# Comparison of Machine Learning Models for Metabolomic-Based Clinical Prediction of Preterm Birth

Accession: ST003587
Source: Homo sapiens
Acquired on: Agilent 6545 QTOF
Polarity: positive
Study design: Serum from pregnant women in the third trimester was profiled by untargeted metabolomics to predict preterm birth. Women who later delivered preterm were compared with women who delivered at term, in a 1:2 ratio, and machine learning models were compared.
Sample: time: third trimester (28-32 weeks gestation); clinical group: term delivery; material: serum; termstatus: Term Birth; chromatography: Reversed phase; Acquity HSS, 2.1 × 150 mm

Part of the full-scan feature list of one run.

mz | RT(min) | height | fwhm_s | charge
217.143 | 4.59 | 1.3e3 | 3 | -
347.167 | 4.59 | 1.2e3 | 7 | -
616.341 | 4.59 | 6.8e2 | 20 | 2
212.071 | 4.60 | 9.4e2 | 3 | -
586.860 | 4.60 | 9.1e2 | 11 | -
121.101 | 4.60 | 6.5e2 | 4 | -
760.435 | 4.60 | 5.6e2 | 13 | -
123.081 | 4.60 | 2.2e3 | 6 | -
520.331 | 4.60 | 1.3e3 | 3 | 1
119.084 | 4.60 | 8.4e2 | 4 | -
199.131 | 4.61 | 2.3e3 | 4 | -
237.160 | 4.61 | 2.1e3 | 3 | 1
122.964 | 4.61 | 7.9e2 | 96 | -
220.133 | 4.61 | 7.8e2 | 3 | -
515.819 | 4.61 | 5.6e2 | 17 | -
402.235 | 4.61 | 2.5e3 | 4 | 1
842.476 | 4.61 | 6.5e2 | 16 | -
106.991 | 4.61 | 6.1e2 | 3 | -
138.063 | 4.62 | 1.4e3 | 4 | -
114.091 | 4.62 | 6.7e2 | 3 | -
163.990 | 4.62 | 5.4e2 | 3 | -
150.089 | 4.62 | 4.1e3 | 4 | -
239.070 | 4.62 | 3.6e3 | 4 | -
174.092 | 4.62 | 3.6e3 | 3 | 2
58.065 | 4.62 | 2.9e3 | 4 | -
104.044 | 4.62 | 2.4e3 | 4 | -
337.211 | 4.62 | 2.3e3 | 4 | 1
193.076 | 4.62 | 1.9e3 | 4 | -
586.358 | 4.62 | 1.4e3 | 15 | -
143.060 | 4.62 | 9.8e2 | 5 | -
251.146 | 4.62 | 8.2e2 | 3 | -
393.199 | 4.62 | 5.8e2 | 2 | -
245.087 | 4.63 | 1.2e3 | 4 | -
211.143 | 4.63 | 1.7e3 | 4 | -
265.104 | 4.63 | 1.6e3 | 7 | -
118.051 | 4.63 | 8.3e2 | 4 | -
393.180 | 4.63 | 6.8e2 | 2 | -
805.450 | 4.63 | 5.6e2 | 16 | -
451.250 | 4.64 | 9.6e2 | 4 | -
527.316 | 4.64 | 5.9e2 | 21 | -
252.159 | 4.64 | 5.8e2 | 4 | -
97.065 | 4.65 | 1.1e3 | 19 | -
664.378 | 4.65 | 1.0e3 | 19 | -
135.081 | 4.65 | 7.4e2 | 7 | -
968.555 | 4.65 | 5.7e2 | 14 | -
192.102 | 4.65 | 1.9e3 | 4 | -
139.075 | 4.65 | 1.6e3 | 5 | -
263.125 | 4.65 | 5.3e2 | 7 | -
234.123 | 4.66 | 2.2e3 | 4 | 1
469.277 | 4.66 | 1.4e3 | 6 | 1
605.343 | 4.66 | 6.6e2 | 13 | -
241.141 | 4.66 | 6.5e2 | 4 | -
672.879 | 4.66 | 1.2e3 | 13 | 1
641.893 | 4.66 | 1.2e3 | 12 | 2
349.210 | 4.66 | 5.6e2 | 7 | -
385.242 | 4.67 | 1.4e3 | 3 | -
307.099 | 4.67 | 1.0e3 | 3 | -
137.096 | 4.67 | 9.7e2 | 7 | -
931.547 | 4.67 | 8.7e2 | 14 | -
212.099 | 4.67 | 7.3e2 | 4 | -
660.876 | 4.67 | 5.5e2 | 11 | -
719.409 | 4.67 | 2.0e3 | 19 | -
183.063 | 4.67 | 1.1e3 | 3 | -
652.883 | 4.67 | 7.8e2 | 12 | -
679.392 | 4.67 | 5.8e2 | 15 | -
664.878 | 4.67 | 5.5e2 | 14 | -
205.045 | 4.67 | 5.3e2 | 3 | -
609.309 | 4.68 | 7.3e2 | 3 | -
689.399 | 4.68 | 5.8e2 | 10 | -
615.347 | 4.68 | 5.7e2 | 21 | -
233.115 | 4.68 | 1.7e3 | 3 | -
673.381 | 4.68 | 8.5e2 | 13 | -
400.219 | 4.68 | 7.5e2 | 4 | -
225.110 | 4.69 | 3.6e3 | 7 | -
661.376 | 4.69 | 5.7e2 | 10 | -
885.516 | 4.69 | 5.3e2 | 19 | -
286.237 | 4.70 | 2.1e3 | 3 | 1
350.225 | 4.70 | 1.6e3 | 11 | 2
663.874 | 4.70 | 1.1e3 | 14 | -
369.198 | 4.70 | 7.8e2 | 12 | 2
217.143 | 4.70 | 2.2e3 | 3 | -
261.157 | 4.70 | 1.7e3 | 3 | -
283.151 | 4.70 | 1.7e3 | 6 | -
728.413 | 4.70 | 1.5e3 | 9 | 2
163.550 | 4.70 | 1.4e3 | 4 | 2
250.144 | 4.70 | 1.2e3 | 3 | -
697.425 | 4.70 | 9.1e2 | 14 | 2
291.081 | 4.70 | 6.4e2 | 3 | -
143.036 | 4.70 | 6.2e2 | 3 | -
670.881 | 4.70 | 6.1e2 | 12 | -
285.004 | 4.70 | 5.5e2 | 2 | -
694.893 | 4.70 | 5.4e2 | 16 | -
229.107 | 4.71 | 4.0e3 | 3 | 1
699.441 | 4.71 | 2.5e3 | 8 | 1
169.086 | 4.71 | 1.8e3 | 4 | -
719.910 | 4.71 | 1.3e3 | 10 | 2
143.117 | 4.71 | 1.1e3 | 3 | -
289.102 | 4.71 | 8.5e2 | 4 | -
189.051 | 4.71 | 6.4e2 | 4 | -
680.390 | 4.71 | 6.0e2 | 9 | -
708.918 | 4.71 | 5.6e2 | 11 | -
183.033 | 4.71 | 5.3e2 | 3 | -
471.737 | 4.71 | 3.8e3 | 3 | 2
364.222 | 4.71 | 7.1e2 | 4 | -
531.801 | 4.71 | 6.6e2 | 13 | -
109.064 | 4.71 | 5.6e2 | 3 | -
223.110 | 4.72 | 8.3e2 | 3 | -
806.459 | 4.72 | 7.6e2 | 11 | -
671.875 | 4.72 | 6.7e2 | 9 | 2
335.136 | 4.72 | 3.5e3 | 3 | 1
103.054 | 4.72 | 1.3e3 | 3 | -
211.131 | 4.72 | 1.3e3 | 5 | -
564.356 | 4.72 | 8.3e2 | 3 | -
953.544 | 4.72 | 5.3e2 | 16 | -
238.180 | 4.73 | 1.9e3 | 4 | -
783.947 | 4.73 | 1.4e3 | 10 | 2
750.426 | 4.73 | 7.8e2 | 16 | -
726.415 | 4.73 | 7.2e2 | 15 | -
622.355 | 4.73 | 1.0e3 | 22 | -
727.409 | 4.73 | 8.8e2 | 9 | 2
888.516 | 4.73 | 6.3e2 | 26 | -
774.943 | 4.74 | 1.3e3 | 10 | 2
216.100 | 4.74 | 9.2e2 | 3 | -
283.115 | 4.74 | 8.7e2 | 7 | -
733.424 | 4.74 | 8.6e2 | 22 | -
782.943 | 4.74 | 8.0e2 | 11 | -
194.115 | 4.74 | 2.6e3 | 11 | -
156.138 | 4.74 | 1.7e3 | 3 | -
678.397 | 4.74 | 1.5e3 | 13 | -
279.097 | 4.74 | 1.3e3 | 3 | -
172.133 | 4.74 | 7.4e2 | 4 | -
461.219 | 4.74 | 7.3e2 | 3 | -
840.484 | 4.74 | 7.0e2 | 12 | -
643.372 | 4.74 | 5.8e2 | 12 | -
753.457 | 4.74 | 5.8e2 | 12 | -
916.518 | 4.74 | 5.4e2 | 13 | -
602.388 | 4.74 | 5.2e2 | 12 | -
921.429 | 4.75 | 9.5e2 | 3 | -
196.131 | 4.75 | 8.0e2 | 3 | -
587.338 | 4.75 | 7.5e2 | 13 | 2
716.411 | 4.75 | 6.2e2 | 15 | -
861.996 | 4.75 | 5.9e2 | 15 | -
576.351 | 4.75 | 5.8e2 | 13 | -
168.138 | 4.76 | 2.3e3 | 3 | -
597.766 | 4.76 | 1.2e3 | 3 | 2
608.756 | 4.76 | 1.0e3 | 3 | 2
616.738 | 4.76 | 5.7e2 | 2 | -
805.961 | 4.76 | 5.5e2 | 13 | -
677.398 | 4.76 | 4.1e3 | 10 | -
329.156 | 4.76 | 1.1e3 | 5 | -
289.160 | 4.76 | 8.1e2 | 12 | -
406.261 | 4.76 | 8.1e2 | 12 | -
323.094 | 4.76 | 7.6e2 | 3 | -
734.423 | 4.76 | 7.3e2 | 18 | -
783.445 | 4.76 | 6.7e2 | 13 | -
427.741 | 4.76 | 6.5e2 | 10 | -
411.496 | 4.76 | 6.1e2 | 4 | 3
752.959 | 4.76 | 6.1e2 | 10 | -
845.491 | 4.76 | 5.6e2 | 23 | -
638.352 | 4.76 | 5.4e2 | 6 | -
253.140 | 4.77 | 3.1e3 | 7 | 1
592.345 | 4.77 | 1.6e3 | 6 | 1
789.464 | 4.77 | 1.2e3 | 16 | -
525.739 | 4.77 | 1.2e3 | 3 | 2
231.099 | 4.77 | 8.4e2 | 7 | -
790.954 | 4.77 | 6.9e2 | 11 | -
129.090 | 4.77 | 6.1e2 | 3 | -
726.918 | 4.77 | 5.6e2 | 16 | -
844.492 | 4.77 | 5.6e2 | 27 | -
808.489 | 4.77 | 5.5e2 | 23 | 2
218.115 | 4.77 | 1.3e3 | 4 | -
391.193 | 4.77 | 9.7e2 | 7 | -
363.478 | 4.77 | 8.4e2 | 3 | 3
252.128 | 4.77 | 6.5e2 | 9 | -
775.946 | 4.78 | 7.6e2 | 11 | -
416.750 | 4.78 | 7.6e2 | 10 | 2
554.250 | 4.78 | 6.2e2 | 4 | -
121.088 | 4.78 | 2.1e3 | 3 | -
830.477 | 4.78 | 1.5e3 | 15 | 1
126.593 | 4.78 | 1.1e3 | 3 | -
234.149 | 4.78 | 8.3e2 | 3 | -
432.245 | 4.78 | 5.5e2 | 19 | -
209.115 | 4.79 | 3.3e3 | 4 | 1
405.759 | 4.79 | 1.6e3 | 11 | -
839.481 | 4.79 | 1.4e3 | 10 | 2
414.235 | 4.79 | 1.2e3 | 20 | -
653.334 | 4.79 | 5.8e2 | 3 | -
261.070 | 4.79 | 5.4e2 | 4 | -
179.068 | 4.79 | 2.4e3 | 17 | -
838.479 | 4.79 | 9.0e2 | 14 | 2
810.505 | 4.79 | 8.2e2 | 12 | 1
642.870 | 4.79 | 6.4e2 | 12 | -
211.143 | 4.80 | 1.7e3 | 3 | -
120.044 | 4.80 | 5.3e2 | 3 | -
749.441 | 4.80 | 5.1e2 | 4 | -
886.512 | 4.81 | 1.3e3 | 13 | 2
830.978 | 4.81 | 1.1e3 | 11 | 1
894.014 | 4.81 | 7.4e2 | 13 | 2
638.382 | 4.81 | 7.3e2 | 16 | -
424.732 | 4.81 | 6.8e2 | 10 | -
